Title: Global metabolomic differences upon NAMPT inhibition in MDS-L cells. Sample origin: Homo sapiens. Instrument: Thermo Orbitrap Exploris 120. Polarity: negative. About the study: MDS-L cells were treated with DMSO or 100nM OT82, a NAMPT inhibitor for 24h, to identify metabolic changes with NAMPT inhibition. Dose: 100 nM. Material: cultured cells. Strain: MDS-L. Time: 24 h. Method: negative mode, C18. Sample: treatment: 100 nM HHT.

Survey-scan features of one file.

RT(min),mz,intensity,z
3.74,343.171,2.1e5,-
3.74,467.287,1.9e5,-
3.74,338.761,1.6e5,-
3.74,392.309,1.5e5,-
3.74,176.884,1.1e5,-
3.74,241.217,9.9e4,-
3.74,331.013,7.9e4,-
3.74,200.986,7.5e4,-
3.74,169.051,7.1e4,-
3.74,371.138,6.9e4,-
3.74,158.386,6.9e4,-
3.74,431.320,6.8e4,-
3.74,158.082,6.7e4,-
3.74,342.178,6.6e4,-
3.74,534.354,6.3e4,-
3.74,243.160,5.5e4,-
3.74,392.317,4.4e4,-
3.75,243.087,1.7e5,-
3.75,189.040,1.5e5,-
3.75,157.051,1.4e5,-
3.75,157.886,1.4e5,-
3.75,449.295,1.1e5,-
3.75,240.077,1.1e5,-
3.75,579.358,1.1e5,1
3.75,173.009,8.1e4,-
3.75,101.934,7.6e4,-
3.75,159.030,7.6e4,-
3.75,187.025,7.6e4,-
3.75,617.482,6.6e4,-
3.75,69.009,5.4e4,-
3.75,243.051,4.7e4,-
3.75,210.044,4.2e5,-
3.75,136.863,3.9e5,-
3.75,248.080,3.3e5,-
3.75,285.083,3.1e5,-
3.75,299.099,3.1e5,1
3.75,174.887,3.0e5,-
3.75,97.066,2.0e5,-
3.75,161.100,2.0e5,-
3.75,184.916,1.6e5,-
3.75,144.923,1.4e5,-
3.75,189.077,1.4e5,-
3.75,73.030,1.3e5,-
3.75,221.082,1.2e5,-
3.75,163.040,1.1e5,-
3.75,201.040,1.0e5,-
3.75,207.106,1.0e5,-
3.75,315.145,9.0e4,-
3.75,289.093,8.9e4,-
3.75,181.014,8.7e4,-
3.75,102.020,8.4e4,-
3.75,411.169,8.4e4,-
3.75,194.049,8.1e4,-
3.75,373.023,7.8e4,-
3.75,453.271,7.7e4,-
3.75,317.161,7.5e4,-
3.75,299.044,7.5e4,-
3.75,237.098,6.9e4,-
3.75,171.048,6.8e4,-
3.75,269.103,6.6e4,-
3.75,285.134,6.4e4,-
3.75,313.129,6.4e4,-
3.75,127.077,6.2e4,-
3.75,346.993,6.2e4,-
3.75,299.150,6.2e4,-
3.75,233.067,6.1e4,-
3.75,301.166,5.9e4,-
3.75,114.020,5.7e4,-
3.75,407.266,5.5e4,-
3.75,126.905,4.7e4,-
3.75,711.980,3.4e4,-
3.76,94.981,4.0e5,-
3.76,245.103,3.4e5,1
3.76,473.385,3.4e5,1
3.76,175.061,2.8e5,-
3.76,863.565,2.8e5,1
3.76,131.035,2.7e5,-
3.76,257.103,2.7e5,-
3.76,201.077,2.7e5,-
3.76,259.119,2.7e5,-
3.76,273.098,2.7e5,-
3.76,417.341,2.6e5,1
3.76,203.056,2.6e5,-
3.76,103.004,2.5e5,-
3.76,168.034,2.4e5,-
3.76,593.373,2.3e5,-
3.76,179.035,2.1e5,-
3.76,365.164,1.9e5,-
3.76,227.093,1.9e5,-
3.76,138.971,1.8e5,-
3.76,217.072,1.8e5,-
3.76,287.114,1.8e5,-
3.76,152.986,1.7e5,-
3.76,425.185,1.7e5,-
3.76,143.071,1.6e5,-
3.76,273.134,1.6e5,-
3.76,185.082,1.6e5,-
3.76,247.082,1.6e5,-
3.76,215.056,1.5e5,-
3.76,96.970,1.5e5,-
